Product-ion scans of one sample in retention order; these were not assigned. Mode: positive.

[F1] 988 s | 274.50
	57.0707 <4>
	112.8970 <2>
	121.0288 <2>
	121.0993 <3>
	149.0222 <100>
	150.0251 <11>
	179.0993 <2>
	201.0433 <2>
	205.0848 <8>
	223.0971 <3>
	251.1990 <2>
	253.1801 <3>
	256.2996 <11>
	261.2009 <2>
	266.1583 <3>

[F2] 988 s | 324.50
	69.0680 <22>
	95.0855 <21>
	121.0983 <29>
	129.0178 <64>
	133.0958 <28>
	135.1146 <24>
	143.0329 <31>
	183.0467 <27>
	185.0797 <100>
	197.9275 <27>
	199.1620 <23>
	214.2134 <20>
	217.1063 <40>
	259.1512 <27>
	264.2735 <21>
	265.2153 <21>
	269.1971 <23>
	273.1861 <21>
	277.1803 <41>
	281.2453 <35>
	282.2674 <40>
	285.2050 <27>
	295.1881 <27>
	304.2942 <32>
	307.1805 <24>
	309.2013 <33>
	311.2184 <36>
	312.3253 <57>
	313.2226 <46>
	314.3384 <30>
	315.3431 <22>
	317.1158 <25>
	318.2929 <21>
	320.2932 <26>
	321.1251 <21>
	321.2583 <24>

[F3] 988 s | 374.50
	81.0695 <3>
	121.1017 <5>
	133.0998 <6>
	135.1163 <7>
	147.1181 <6>
	149.0239 <10>
	149.1309 <4>
	159.1182 <4>
	161.1316 <9>
	163.1465 <4>
	175.1463 <5>
	195.1372 <4>
	201.1636 <4>
	207.1391 <3>
	215.1796 <6>
	221.1530 <5>
	247.1720 <5>
	261.1853 <4>
	275.2031 <5>
	289.2179 <3>
	301.2187 <3>
	321.2503 <5>
	339.2565 <9>
	340.2677 <3>
	351.1950 <6>
	353.2077 <8>
	355.2290 <5>
	357.1316 <11>
	357.2800 <100>
	358.2852 <31>
	359.2866 <9>
	365.1704 <8>
	365.2816 <5>
	367.3398 <5>
	371.2711 <5>
	372.3118 <15>

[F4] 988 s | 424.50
	119.0853 <8>
	135.1166 <7>
	185.1233 <6>
	195.1305 <9>
	201.1599 <5>
	223.1521 <5>
	229.2007 <6>
	247.1731 <5>
	275.2043 <5>
	297.2437 <5>
	339.2708 <7>
	357.2800 <100>
	358.2834 <27>
	375.2915 <18>
	387.2524 <6>
	389.2636 <5>
	393.2911 <8>
	399.2782 <5>
	402.2298 <5>
	403.2309 <6>
	407.2501 <7>
	408.2867 <9>
	409.1469 <10>
	409.2716 <7>
	410.1513 <4>
	410.3244 <8>
	411.2201 <4>
	411.3184 <5>
	413.2807 <8>
	414.2984 <7>
	415.2185 <7>
	415.2783 <17>
	417.2351 <8>
	418.3182 <4>
	419.2230 <8>
	420.3191 <8>

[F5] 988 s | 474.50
	104.1071 <22>
	184.0730 <100>
	311.2582 <11>
	337.2723 <77>
	338.2763 <14>
	341.0148 <22>
	400.1663 <14>
	415.2839 <16>
	429.0880 <15>
	429.2975 <13>
	435.3132 <13>
	445.1172 <32>
	447.1247 <15>
	451.2974 <18>
	452.3405 <11>
	453.1694 <24>
	453.2256 <19>
	455.3241 <15>
	457.2663 <14>
	459.2612 <11>
	461.2368 <17>
	461.3289 <11>
	462.1626 <22>
	463.2371 <16>
	464.2803 <46>
	465.2642 <46>
	466.2654 <17>
	467.2541 <15>
	469.2115 <14>
	471.2628 <23>

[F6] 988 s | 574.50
	133.0866 <7>
	337.2687 <23>
	339.2712 <7>
	367.3310 <23>
	368.3388 <7>
	385.3450 <7>
	464.2791 <100>
	465.2815 <44>
	466.2834 <12>
	482.2932 <18>
	483.2970 <7>
	499.2190 <25>
	499.3305 <7>
	500.3104 <7>
	517.3316 <14>
	521.2389 <7>
	551.2759 <9>
	552.3868 <8>
	553.1300 <11>
	555.1793 <25>
	555.3007 <8>
	556.1829 <11>
	557.2687 <14>
	558.2919 <67>
	559.2026 <30>
	559.2965 <33>
	560.1993 <16>
	560.2878 <11>
	561.3216 <44>
	563.3319 <33>
	564.3400 <6>
	565.3394 <9>
	568.1420 <15>
	568.2832 <7>
	569.3116 <9>
	571.3081 <7>

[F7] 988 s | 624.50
	317.1895 <3>
	355.0718 <4>
	356.0681 <2>
	361.2750 <4>
	492.2090 <4>
	496.2761 <2>
	502.2347 <2>
	520.2509 <3>
	557.1642 <12>
	558.1628 <6>
	561.3801 <2>
	603.2952 <4>
	604.3167 <3>
	607.3647 <2>
	610.1884 <7>
	611.1870 <5>
	612.1816 <3>
	614.1927 <8>
	615.1853 <4>
	616.1779 <100>
	617.1807 <41>
	617.3729 <3>
	618.1913 <11>
	619.1741 <3>
	621.3582 <7>
	622.3662 <3>

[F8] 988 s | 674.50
	315.0989 <4>
	329.1502 <18>
	330.1526 <4>
	333.1106 <4>
	429.0922 <3>
	610.1423 <17>
	611.1499 <5>
	614.1802 <8>
	615.1801 <3>
	616.1774 <100>
	617.1794 <42>
	618.1813 <9>
	638.1561 <11>
	639.1704 <5>
	651.3516 <4>
	652.1434 <4>
	653.1436 <3>
	654.1335 <44>
	655.1333 <18>
	656.1519 <5>
	657.3341 <5>
	659.3182 <34>
	660.3210 <10>
	660.4833 <3>
	661.2532 <22>
	661.3981 <5>
	662.2527 <12>
	663.2448 <4>
	663.3605 <3>
	665.2401 <6>
	665.3299 <4>
	666.2365 <3>
	667.2520 <3>
	671.3012 <6>
	672.1406 <11>
	674.5015 <4>

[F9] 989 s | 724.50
	184.0716 <12>
	538.1132 <11>
	560.4473 <12>
	611.1454 <27>
	612.1396 <13>
	616.1741 <25>
	617.1725 <12>
	654.1275 <46>
	655.1332 <100>
	656.1351 <30>
	657.1351 <10>
	673.1396 <20>
	674.1495 <11>
	692.0811 <17>
	693.0966 <11>
	694.1057 <13>
	700.1370 <12>
	700.2060 <12>
	701.1469 <30>
	701.2007 <37>
	702.1326 <16>
	702.2072 <12>
	703.3313 <12>
	705.4159 <14>
	706.3041 <12>
	706.4128 <11>
	709.3801 <14>
	710.3730 <11>
	713.2797 <18>
	717.2018 <20>
	717.3591 <13>
	718.3828 <11>
	719.2765 <16>
	720.3119 <15>
	722.1160 <14>
	722.3912 <15>

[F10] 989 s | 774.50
	184.0733 <10>
	357.2779 <100>
	358.2827 <29>
	375.2881 <28>
	376.2890 <8>
	578.4415 <6>
	616.1735 <21>
	617.1762 <16>
	673.3527 <5>
	749.5662 <5>
	750.9623 <8>
	753.0845 <6>
	754.4510 <16>
	754.4976 <6>
	755.0855 <7>
	755.4685 <10>
	756.3504 <7>
	756.5481 <6>
	757.3817 <6>
	758.2138 <10>
	759.2053 <11>
	759.2664 <7>
	760.5394 <5>
	761.3995 <7>
	763.4816 <7>
	764.4109 <6>
	765.4579 <6>
	766.4807 <6>
	767.3741 <7>
	767.5798 <8>
	768.3088 <5>
	768.4565 <6>
	769.4909 <6>
	771.4050 <7>

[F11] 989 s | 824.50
	184.0714 <12>
	357.2724 <37>
	358.2732 <12>
	375.2869 <12>
	415.2789 <34>
	431.2559 <100>
	432.2535 <29>
	433.2464 <12>
	614.1770 <12>
	616.1705 <29>
	617.1812 <12>
	785.5765 <24>
	786.5972 <9>
	801.4220 <13>
	804.5493 <16>
	805.4134 <10>
	806.4385 <10>
	806.5635 <32>
	807.4027 <15>
	807.5661 <32>
	808.5847 <13>
	809.3651 <19>
	809.5680 <12>
	810.4211 <18>
	812.5447 <17>
	814.4459 <15>
	816.4119 <11>
	816.5418 <17>
	817.3576 <10>
	818.4532 <11>
	819.4359 <12>
	820.4730 <36>
	820.5651 <11>
	821.4418 <10>
	821.5469 <9>
	822.5269 <13>

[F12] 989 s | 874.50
	469.2091 <22>
	489.2191 <19>
	490.2153 <23>
	491.2112 <26>
	499.2289 <16>
	505.1931 <31>
	542.3368 <23>
	558.2947 <17>
	616.1788 <100>
	617.1843 <52>
	807.5760 <16>
	851.4401 <20>
	851.5206 <23>
	852.4464 <23>
	854.6238 <18>
	855.3186 <19>
	856.4561 <20>
	857.3943 <43>
	859.3575 <22>
	859.5239 <17>
	860.4617 <27>
	861.4448 <23>
	861.5078 <25>
	862.4197 <18>
	863.4122 <27>
	863.4700 <21>
	864.3972 <24>
	864.4791 <16>
	867.3396 <16>
	867.4478 <24>
	869.3188 <23>
	869.4238 <15>
	871.4149 <16>
	872.2665 <22>
	872.5236 <20>

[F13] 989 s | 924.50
	516.3055 <16>
	517.2856 <15>
	528.1794 <14>
	529.1806 <14>
	532.2778 <23>
	542.3206 <35>
	543.1829 <18>
	558.2881 <16>
	616.1747 <100>
	617.1782 <42>
	638.1546 <16>
	901.3453 <16>
	903.4102 <28>
	905.3323 <20>
	905.5009 <33>
	906.5006 <29>
	907.0685 <16>
	907.4219 <30>
	907.9432 <19>
	909.2906 <24>
	909.4623 <19>
	911.3835 <41>
	911.9561 <19>
	913.4800 <33>
	915.3550 <19>
	915.5397 <17>
	918.3570 <20>
	918.5627 <19>
	918.7162 <16>
	921.2064 <14>
	922.4774 <14>

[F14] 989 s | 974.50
	416.2076 <24>
	542.3112 <28>
	558.2917 <59>
	597.2870 <36>
	601.0911 <29>
	615.1662 <30>
	616.1770 <100>
	617.1715 <58>
	618.1754 <26>
	815.4154 <26>
	937.3865 <27>
	951.6145 <25>
	952.4177 <25>
	952.5291 <31>
	952.8379 <25>
	953.1658 <39>
	956.3251 <35>
	957.4303 <56>
	959.3931 <33>
	960.1392 <28>
	961.3998 <35>
	963.4982 <47>
	964.3861 <27>
	965.3489 <25>
	965.5685 <30>
	967.5471 <30>
	968.2507 <25>
	968.3676 <35>
	969.3685 <24>
	970.4067 <27>
	971.3921 <43>
	971.9032 <62>
	972.3906 <37>
	972.5728 <25>

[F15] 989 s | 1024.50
	559.3131 <4>
	614.1794 <7>
	616.1733 <100>
	617.1798 <53>
	618.1759 <19>
	619.1942 <4>
	638.1583 <6>
	639.1574 <4>
	654.1352 <16>
	655.1273 <5>
	656.1276 <4>
	672.1187 <3>
	1003.5399 <3>
	1004.7589 <4>
	1006.4640 <6>
	1006.7327 <4>
	1007.4737 <3>
	1008.0803 <3>
	1008.4581 <38>
	1009.4631 <26>
	1010.4760 <12>
	1011.4835 <5>
	1012.3611 <3>
	1012.4349 <3>
	1013.3264 <3>
	1015.3176 <3>
	1015.3774 <5>
	1015.5510 <3>
	1017.4700 <4>
	1018.4543 <3>
	1020.4613 <5>
	1021.2968 <3>
	1022.3613 <3>

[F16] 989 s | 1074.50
	532.2812 <30>
	558.2970 <49>
	578.4027 <32>
	616.1711 <100>
	617.1824 <46>
	659.0363 <26>
	1008.4259 <24>
	1048.4868 <51>
	1052.4830 <31>
	1052.6385 <31>
	1053.1562 <27>
	1053.4658 <82>
	1056.4009 <24>
	1057.5238 <27>
	1059.0504 <24>
	1059.4709 <39>
	1059.6713 <24>
	1061.5645 <30>
	1062.3798 <27>
	1063.3767 <26>
	1064.6505 <26>
	1064.7695 <27>
	1065.7003 <38>
	1065.9171 <54>
	1066.4244 <24>
	1066.9871 <33>
	1068.4056 <60>
	1069.4304 <48>
	1070.4688 <25>
	1071.4938 <34>
	1071.5587 <27>

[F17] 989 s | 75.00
	53.0035 <9>
	53.0395 <8>
	55.0558 <6>
	58.0296 <2>
	59.0495 <100>
	60.0537 <6>
	60.0804 <3>
	61.0274 <7>
	69.0455 <22>
	70.0663 <16>
	72.0462 <3>

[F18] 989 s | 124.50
	51.0220 <4>
	55.0540 <8>
	58.0295 <5>
	58.0654 <65>
	59.0494 <29>
	59.0724 <12>
	61.0304 <6>
	62.9296 <4>
	65.0384 <18>
	67.0465 <7>
	68.9783 <3>
	69.0692 <3>
	70.0651 <7>
	72.0809 <13>
	73.0655 <21>
	77.0384 <13>
	78.0351 <4>
	79.0541 <11>
	81.0756 <5>
	89.0682 <5>
	91.0545 <6>
	93.0382 <6>
	93.0563 <7>
	103.9569 <4>
	106.0667 <3>
	108.0776 <10>
	109.0100 <8>
	109.0759 <3>
	114.0919 <9>
	115.0486 <5>
	118.0870 <100>
	119.0494 <6>
	119.0910 <7>
	120.0787 <6>
	121.0285 <8>
	122.0908 <11>

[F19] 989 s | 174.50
	57.0691 <27>
	69.0685 <16>
	71.0480 <14>
	73.0641 <19>
	77.0381 <18>
	79.0530 <15>
	89.0597 <15>
	91.0540 <31>
	95.0871 <14>
	102.0879 <22>
	105.0702 <19>
	107.0484 <37>
	115.0559 <16>
	117.0636 <17>
	121.0275 <43>
	121.0971 <13>
	123.1178 <18>
	133.0645 <31>
	135.0441 <69>
	135.0968 <24>
	142.9933 <18>
	143.0741 <29>
	149.0229 <84>
	151.1134 <21>
	152.1414 <18>
	153.0890 <14>
	155.0792 <16>
	156.0856 <25>
	157.0927 <18>
	158.1520 <100>
	159.1012 <19>
	162.1098 <41>
	163.0360 <37>
	167.0696 <17>
	170.0979 <19>
	171.1426 <14>

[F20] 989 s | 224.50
	55.0528 <13>
	67.0536 <13>
	69.0690 <13>
	73.0623 <13>
	77.0373 <17>
	81.0682 <15>
	91.0527 <20>
	93.0677 <41>
	95.0831 <19>
	105.0670 <13>
	111.1121 <14>
	117.0649 <15>
	129.0661 <19>
	133.0980 <19>
	139.1104 <20>
	145.0996 <28>
	147.0939 <20>
	149.0204 <100>
	150.0253 <18>
	155.0655 <15>
	159.0621 <28>
	163.0772 <14>
	164.0746 <14>
	165.0530 <32>
	173.0787 <21>
	176.1419 <33>
	177.0525 <13>
	177.1277 <14>
	178.1217 <13>
	205.1558 <86>
	207.0935 <17>
	208.1634 <14>
	217.1042 <19>
	219.1715 <22>
	220.1791 <31>
	222.1120 <21>

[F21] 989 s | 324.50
	95.0836 <22>
	129.0177 <41>
	137.0608 <26>
	143.0356 <25>
	175.1054 <24>
	177.1225 <23>
	181.1055 <29>
	183.0426 <24>
	185.0799 <100>
	217.1041 <37>
	255.1290 <26>
	263.2395 <25>
	269.2071 <22>
	277.1973 <68>
	279.2286 <25>
	281.2516 <47>
	282.2800 <57>
	285.2031 <36>
	291.1997 <36>
	293.2174 <23>
	295.2257 <35>
	296.2463 <24>
	301.1477 <28>
	304.2989 <26>
	307.2454 <39>
	309.1974 <43>
	311.2222 <23>
	312.3287 <41>
	313.1646 <26>
	314.3434 <49>
	315.1912 <56>
	317.1093 <29>
	317.2655 <24>
	319.1750 <44>
	320.2972 <33>
	321.2577 <43>

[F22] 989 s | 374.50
	95.0844 <4>
	119.0850 <4>
	121.1011 <5>
	133.1015 <6>
	135.1160 <8>
	147.1160 <7>
	149.0233 <9>
	149.1333 <5>
	161.1302 <7>
	175.1474 <5>
	195.1416 <4>
	201.1633 <4>
	209.1557 <4>
	215.1772 <8>
	220.1714 <5>
	229.1946 <3>
	247.1688 <4>
	257.0743 <4>
	257.2245 <4>
	275.2016 <5>
	321.2538 <4>
	339.2663 <10>
	351.1909 <4>
	353.2127 <4>
	355.2293 <5>
	357.1334 <5>
	357.2796 <100>
	358.1388 <5>
	358.2815 <27>
	359.2968 <5>
	365.1750 <7>
	365.2919 <5>
	367.2196 <4>
	367.3340 <4>
	371.2795 <4>
	372.3134 <12>

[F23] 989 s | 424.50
	119.0834 <5>
	133.0972 <3>
	135.1148 <5>
	147.1140 <5>
	161.1318 <5>
	185.1196 <4>
	195.1306 <3>
	247.1667 <5>
	261.1841 <4>
	273.0662 <3>
	275.1988 <5>
	279.2315 <3>
	339.2702 <6>
	340.2597 <4>
	357.2786 <100>
	358.2818 <29>
	359.2886 <4>
	375.2916 <10>
	376.2965 <4>
	391.2931 <5>
	393.3004 <5>
	395.2817 <4>
	403.2381 <4>
	405.2503 <3>
	407.2663 <6>
	408.2926 <5>
	409.1643 <7>
	410.3120 <9>
	411.2801 <5>
	413.2690 <6>
	415.0955 <4>
	415.2845 <8>
	416.3313 <4>
	419.3186 <3>
	420.3195 <5>
	422.2750 <4>

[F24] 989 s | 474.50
	104.1074 <17>
	147.0656 <9>
	184.0729 <100>
	221.0852 <9>
	281.0513 <8>
	301.1457 <8>
	337.2715 <52>
	338.2751 <16>
	341.0135 <22>
	400.1625 <11>
	415.2909 <13>
	429.0870 <19>
	433.3013 <8>
	441.2980 <8>
	443.3164 <8>
	445.1162 <20>
	446.1159 <10>
	447.1182 <11>
	453.1658 <20>
	453.2449 <28>
	454.2417 <9>
	455.1637 <9>
	457.2503 <9>
	461.2296 <8>
	461.3183 <16>
	462.1613 <15>
	463.2469 <16>
	464.2827 <38>
	465.2666 <36>
	466.2828 <15>
	469.2307 <12>
	470.3282 <8>
	471.2467 <13>

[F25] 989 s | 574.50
	162.9556 <6>
	313.2746 <6>
	337.2729 <13>
	367.3375 <19>
	368.3400 <6>
	385.3468 <6>
	464.2837 <68>
	465.2866 <28>
	466.2855 <8>
	482.2957 <13>
	499.2238 <28>
	500.2249 <6>
	500.3056 <6>
	517.3398 <11>
	551.3039 <5>
	553.1263 <6>
	553.3078 <7>
	555.1837 <31>
	555.3123 <7>
	556.1764 <9>
	556.2892 <5>
	557.2706 <6>
	558.2977 <100>
	559.2075 <15>
	559.2995 <38>
	560.2017 <10>
	560.2984 <18>
	561.3302 <35>
	562.3183 <7>
	562.3836 <7>
	563.3292 <17>
	564.3254 <9>
	565.3378 <5>
	568.1505 <9>
	570.3278 <5>
	571.3211 <6>

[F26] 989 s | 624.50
	355.0673 <4>
	361.2722 <3>
	492.2104 <3>
	496.2726 <2>
	557.1599 <10>
	558.1677 <5>
	603.2894 <4>
	610.1780 <6>
	611.1815 <4>
	612.1784 <4>
	614.1798 <8>
	615.1795 <4>
	616.1735 <100>
	617.1774 <43>
	618.1812 <11>
	619.1756 <4>
	621.3602 <5>

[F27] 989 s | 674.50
	315.0991 <3>
	329.1484 <17>
	330.1511 <4>
	333.1091 <3>
	367.3319 <5>
	495.1167 <3>
	578.3962 <4>
	599.3357 <3>
	610.1422 <12>
	611.1439 <5>
	614.1794 <6>
	615.1862 <4>
	616.1746 <100>
	617.1790 <46>
	618.1761 <13>
	638.1631 <12>
	639.1543 <4>
	652.1289 <3>
	652.4117 <3>
	654.1301 <38>
	655.1345 <14>
	656.1535 <4>
	657.3333 <4>
	658.3063 <4>
	659.2980 <27>
	660.3249 <9>
	660.4061 <3>
	661.2493 <24>
	661.3956 <3>
	662.1769 <4>
	662.2480 <7>
	663.2560 <3>
	665.2339 <8>
	671.3145 <3>
	672.1454 <8>
	674.5052 <5>

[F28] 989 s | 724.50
	611.1401 <45>
	616.1785 <53>
	617.1718 <19>
	654.1258 <32>
	655.1346 <100>
	656.1367 <47>
	657.1339 <21>
	661.2496 <18>
	672.1458 <19>
	673.1482 <21>
	674.1429 <15>
	676.1066 <13>
	692.0824 <17>
	700.2044 <15>
	701.1432 <88>
	701.2128 <31>
	701.3787 <22>
	702.1392 <34>
	702.2095 <13>
	703.1479 <11>
	703.4091 <13>
	704.3835 <15>
	705.4233 <17>
	708.1761 <13>
	709.4088 <17>
	710.3873 <29>
	712.5497 <12>
	715.2570 <14>
	717.2191 <16>
	717.3389 <12>
	719.2853 <22>
	719.3988 <12>
	720.3294 <20>
	721.2455 <12>
	721.3914 <14>
	722.1085 <18>

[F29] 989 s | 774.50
	184.0731 <14>
	357.2779 <100>
	358.2779 <28>
	375.2855 <34>
	616.1716 <33>
	617.1843 <14>
	749.5628 <10>
	752.3984 <9>
	753.2809 <10>
	753.4319 <10>
	754.4686 <16>
	755.3701 <10>
	757.2951 <9>
	757.3954 <12>
	758.2257 <18>
	759.2310 <10>
	759.4032 <10>
	762.4902 <13>
	763.3356 <9>
	763.4186 <10>
	764.3502 <10>
	764.5072 <11>
	765.3834 <9>
	765.4979 <9>
	766.3668 <8>
	766.5325 <12>
	767.5583 <14>
	770.4896 <16>
	771.3753 <10>
	772.4264 <13>

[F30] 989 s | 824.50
	184.0733 <14>
	357.2781 <22>
	415.2812 <40>
	431.2541 <100>
	432.2622 <19>
	551.5099 <14>
	558.3055 <14>
	577.5223 <10>
	616.1767 <45>
	617.1766 <19>
	766.0229 <11>
	785.5893 <31>
	801.3551 <13>
	801.3898 <11>
	802.5903 <10>
	803.4130 <15>
	806.4057 <11>
	806.5838 <32>
	807.4231 <18>
	807.5765 <38>
	808.4238 <13>
	808.5875 <10>
	809.3782 <12>
	812.3072 <14>
	814.4490 <11>
	816.4553 <12>
	817.3635 <14>
	817.4800 <18>
	819.4005 <15>
	820.4438 <17>
	820.5259 <14>
	821.5611 <13>
	822.4859 <14>

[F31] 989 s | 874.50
	489.2080 <31>
	558.3026 <26>
	579.5285 <19>
	616.1746 <100>
	617.1800 <32>
	618.1856 <19>
	815.4969 <16>
	852.3697 <16>
	852.4950 <27>
	853.4149 <16>
	853.8175 <23>
	854.3747 <38>
	854.4718 <29>
	854.8085 <19>
	855.4648 <18>
	857.3810 <33>
	858.2688 <16>
	858.3986 <18>
	859.3857 <23>
	861.5107 <26>
	862.3994 <20>
	862.5393 <28>
	863.4122 <33>
	863.4967 <25>
	864.4100 <18>
	865.5239 <21>
	866.9154 <23>
	867.4739 <24>
	870.3079 <16>
	872.2652 <20>

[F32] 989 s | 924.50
	416.2110 <21>
	527.1735 <19>
	532.2714 <21>
	542.3267 <61>
	543.3233 <31>
	544.3226 <22>
	555.2028 <22>
	558.2975 <63>
	559.2999 <37>
	601.1033 <20>
	616.1747 <100>
	617.1904 <39>
	618.1954 <19>
	901.4504 <26>
	902.3001 <24>
	902.5014 <18>
	902.7740 <22>
	904.4455 <23>
	904.8418 <29>
	905.4227 <23>
	905.5004 <18>
	907.1382 <20>
	907.4139 <33>
	908.2771 <20>
	908.3992 <24>
	908.4631 <21>
	909.2488 <18>
	910.4445 <22>
	911.4219 <31>
	911.5317 <19>
	912.4021 <31>
	913.3975 <32>
	915.3069 <30>
	915.5060 <34>
	916.2191 <23>
	922.3881 <37>

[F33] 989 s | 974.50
	542.3155 <30>
	558.2978 <85>
	559.3079 <44>
	560.3001 <30>
	616.1729 <100>
	617.1846 <61>
	654.1336 <33>
	934.9970 <19>
	951.4707 <35>
	955.4077 <29>
	955.5237 <35>
	956.8221 <23>
	958.1292 <29>
	958.7548 <21>
	959.4894 <21>
	960.4718 <27>
	962.3306 <38>
	962.5036 <20>
	963.4151 <24>
	964.3592 <35>
	964.5881 <22>
	965.5693 <23>
	966.5736 <32>
	967.9976 <20>
	969.3124 <25>
	971.4103 <35>
	971.4647 <23>
	972.4637 <33>

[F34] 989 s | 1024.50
	558.2953 <12>
	614.1732 <9>
	616.1743 <100>
	617.1767 <50>
	618.1855 <15>
	638.1600 <7>
	654.1301 <21>
	655.1345 <8>
	656.1398 <5>
	672.1376 <6>
	1002.3323 <4>
	1003.3188 <3>
	1004.4443 <4>
	1006.4651 <3>
	1007.2994 <4>
	1007.5023 <8>
	1008.1130 <4>
	1008.4658 <41>
	1009.4730 <37>
	1009.7358 <4>
	1010.4591 <14>
	1011.4078 <6>
	1011.4838 <6>
	1012.4243 <5>
	1012.5940 <3>
	1014.6700 <6>
	1015.3741 <4>
	1018.5024 <5>
	1019.4573 <6>
	1020.3045 <4>
	1021.2276 <5>
	1021.5292 <4>
	1022.3521 <4>
	1022.5217 <5>

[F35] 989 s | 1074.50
	558.2948 <90>
	559.2924 <26>
	616.1785 <100>
	617.1814 <56>
	1052.3865 <21>
	1053.4653 <23>
	1054.3400 <28>
	1054.5421 <22>
	1054.9857 <22>
	1055.3451 <21>
	1055.6351 <19>
	1056.0638 <20>
	1059.9960 <19>
	1060.4896 <20>
	1061.1182 <19>
	1061.4034 <22>
	1061.5712 <24>
	1064.4501 <30>
	1067.3551 <22>
	1067.6421 <22>
	1068.4030 <36>
	1068.6643 <33>
	1069.4042 <50>
	1070.4390 <22>
	1070.5940 <23>
	1070.7083 <26>
	1071.4907 <43>

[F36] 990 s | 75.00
	51.0187 <5>
	53.0036 <16>
	53.0392 <3>
	58.0311 <7>
	59.0504 <100>
	60.0481 <7>
	60.0821 <3>
	61.0342 <12>
	69.0451 <13>
	70.0673 <4>
	72.0805 <8>

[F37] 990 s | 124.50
	53.0386 <3>
	55.0168 <2>
	55.0528 <5>
	57.0708 <3>
	58.0641 <54>
	59.0487 <18>
	59.0706 <16>
	60.0445 <5>
	61.0278 <2>
	65.0379 <14>
	70.0661 <5>
	72.0801 <12>
	73.0646 <10>
	77.0336 <4>
	78.0338 <3>
	81.0642 <3>
	86.0585 <5>
	88.0714 <3>
	91.0525 <4>
	92.0480 <3>
	93.0563 <6>
	95.0830 <3>
	100.0754 <4>
	106.0641 <5>
	107.0740 <6>
	108.0808 <8>
	109.0039 <4>
	114.0665 <2>
	114.0918 <8>
	118.0861 <100>
	119.0908 <9>
	120.0497 <2>
	120.0799 <6>
	121.0285 <11>
	121.9729 <2>
	122.0939 <16>

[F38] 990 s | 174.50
	55.0540 <16>
	73.0644 <19>
	77.0377 <19>
	81.0672 <20>
	84.9576 <14>
	89.0595 <12>
	91.0503 <15>
	93.0546 <13>
	102.0882 <20>
	103.0502 <21>
	105.0680 <21>
	107.0461 <27>
	107.0845 <14>
	121.0244 <16>
	131.0732 <13>
	132.0824 <16>
	133.0642 <24>
	135.0421 <62>
	135.0976 <23>
	144.0784 <14>
	149.0215 <67>
	152.1394 <13>
	153.1246 <15>
	154.0694 <13>
	156.0486 <16>
	157.0905 <14>
	158.0946 <13>
	158.1516 <100>
	161.0929 <15>
	162.1119 <28>
	163.0388 <19>
	163.1177 <17>
	167.0690 <28>
	169.0804 <16>
	170.0946 <16>
	171.1494 <16>

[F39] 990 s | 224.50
	55.0541 <15>
	69.0695 <17>
	77.0384 <14>
	79.0534 <11>
	91.0531 <28>
	93.0677 <13>
	119.0505 <12>
	119.0833 <20>
	121.0618 <16>
	121.1001 <14>
	131.0821 <14>
	132.0784 <12>
	133.1000 <29>
	139.1143 <12>
	140.9977 <16>
	143.0899 <11>
	145.0987 <16>
	147.1116 <18>
	149.0228 <76>
	150.0240 <11>
	153.0885 <14>
	159.0654 <23>
	162.1080 <12>
	163.1095 <14>
	165.0570 <34>
	176.1414 <33>
	177.1274 <14>
	199.1291 <12>
	203.1405 <19>
	205.1567 <100>
	206.1573 <21>
	209.0929 <11>
	214.0868 <16>
	217.1083 <13>
	219.1761 <16>
	220.1754 <35>

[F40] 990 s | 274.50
	57.0699 <4>
	81.0695 <2>
	121.0307 <4>
	133.0969 <3>
	147.1175 <3>
	149.0234 <100>
	150.0269 <12>
	201.0466 <3>
	205.0857 <9>
	241.1885 <3>
	251.2017 <3>
	253.1855 <2>
	256.3031 <10>
	257.3045 <2>

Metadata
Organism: Homo sapiens
MS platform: TripleTOF 5600+
Study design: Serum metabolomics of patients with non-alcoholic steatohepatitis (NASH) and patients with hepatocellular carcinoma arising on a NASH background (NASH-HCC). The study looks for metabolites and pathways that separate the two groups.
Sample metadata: material: serum; clinical group: NASH with hepatocellular carcinoma; method: SWATH positive mode
Study: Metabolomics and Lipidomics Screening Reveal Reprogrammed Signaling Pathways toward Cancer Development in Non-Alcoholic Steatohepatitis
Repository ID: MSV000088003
